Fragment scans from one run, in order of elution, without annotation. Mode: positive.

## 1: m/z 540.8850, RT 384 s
> 40 %:
200.952
10–40 %:
252.261, 264.268, 265.271
≤ 10 %:
90.973, 102.092, 132.987, 135.003, 158.045, 172.115, 181.157, 206.132, 207.026, 211.210, 229.042, 256.254, 282.276, 283.257, 284.287, 293.201, 301.026, 312.198, 319.168, 336.934, 428.837, 471.263, 496.350, 538.354

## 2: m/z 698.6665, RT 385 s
> 40 %:
360.325
10–40 %:
184.073, 226.948, 361.327
≤ 10 %:
90.980, 128.954, 184.892, 228.967, 238.926, 241.116, 262.896, 268.858, 288.852, 322.885, 343.167, 358.304, 362.329, 365.138, 366.148, 386.925, 477.273, 488.220, 564.859, 595.333, 657.488, 661.881, 685.649, 696.473

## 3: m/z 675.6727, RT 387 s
> 40 %:
200.952, 336.924
10–40 %:
82.066, 90.977, 97.109, 128.954, 152.066, 190.920, 205.197, 226.955, 235.129, 264.938, 304.318, 321.318, 335.132, 337.931, 338.342, 339.342
≤ 10 %:
115.094, 264.266, 297.247, 303.232, 314.964, 335.258, 336.227, 340.107, 505.257, 537.449

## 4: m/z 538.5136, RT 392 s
> 40 %:
200.951, 264.268
10–40 %:
185.078, 265.267
≤ 10 %:
82.063, 128.951, 129.956, 158.965, 201.954, 242.200, 252.269, 256.249, 268.934, 282.279, 283.255, 284.292, 296.292, 311.292, 312.286, 313.308, 314.299, 337.190, 417.055, 456.227, 471.227, 502.493

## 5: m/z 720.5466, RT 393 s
> 40 %:
184.074
10–40 %:
200.956, 378.919, 579.530
≤ 10 %:
125.132, 133.089, 146.981, 158.965, 174.961, 185.078, 226.947, 242.924, 265.271, 266.264, 310.927, 318.182, 360.317, 373.223, 446.900, 474.871, 514.903, 542.491, 559.547, 580.531, 608.804, 621.560, 718.410, 720.544

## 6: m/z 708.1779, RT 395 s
> 40 %:
184.073
10–40 %:
185.079, 200.952, 708.169
≤ 10 %:
80.946, 90.969, 111.115, 152.106, 174.957, 218.920, 226.957, 230.968, 256.017, 294.942, 296.944, 371.260, 416.905, 434.914, 459.201, 477.000, 513.244, 523.989, 564.123, 564.546, 584.360, 588.080, 704.511, 706.523

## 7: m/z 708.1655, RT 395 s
> 40 %:
184.074
10–40 %:
83.085, 158.965, 185.074, 200.955, 435.011, 567.190
≤ 10 %:
90.976, 153.065, 174.951, 194.112, 198.085, 201.969, 251.121, 264.936, 351.094, 387.024, 431.219, 432.224, 439.190, 511.896, 564.561, 585.771, 590.546, 639.418, 644.000, 664.375, 704.520

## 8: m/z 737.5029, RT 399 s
> 40 %:
184.072
10–40 %:
185.079, 737.499
≤ 10 %:
86.096, 98.986, 104.106, 113.010, 115.037, 120.962, 125.002, 126.052, 138.055, 141.051, 144.065, 184.036, 189.052, 264.264, 335.019, 404.996, 407.249, 422.947, 504.878, 541.903, 598.559, 602.587, 603.135, 680.954, 681.503

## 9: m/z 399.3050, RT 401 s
> 40 %:
399.310
10–40 %:
118.973, 128.957, 184.073, 209.177
≤ 10 %:
202.117, 221.115, 227.050, 256.116, 264.266, 271.146, 287.122, 321.099, 359.201, 397.449

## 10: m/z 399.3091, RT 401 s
> 40 %:
399.310
10–40 %:
184.075
≤ 10 %:
83.063, 85.062, 128.957, 159.115, 177.130, 181.158, 185.178, 185.890, 231.183, 249.112, 297.306, 357.154, 375.153

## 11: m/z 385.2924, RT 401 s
> 40 %:
385.294
10–40 %:
184.885
≤ 10 %:
180.894, 184.868, 187.003, 217.991, 240.092, 251.184, 272.110, 282.273, 287.194, 317.174, 327.233, 383.253

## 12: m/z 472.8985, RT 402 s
> 40 %:
200.952
10–40 %:
205.198, 470.502, 471.302
≤ 10 %:
90.977, 174.957, 203.055, 213.246, 270.976, 273.167, 279.086, 285.246, 333.282, 336.286, 336.919, 337.941, 343.223, 403.210, 404.962, 413.215, 421.255, 430.324, 455.005, 470.237, 470.395, 470.453, 470.534, 471.261

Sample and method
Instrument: maXis
Run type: medium control
Method: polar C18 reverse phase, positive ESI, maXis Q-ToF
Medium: fecal culture medium with bile salts
Time: 72 h anaerobic incubation
Extract: methanol
Strain: Prevotella nigrescens F0103
Dataset: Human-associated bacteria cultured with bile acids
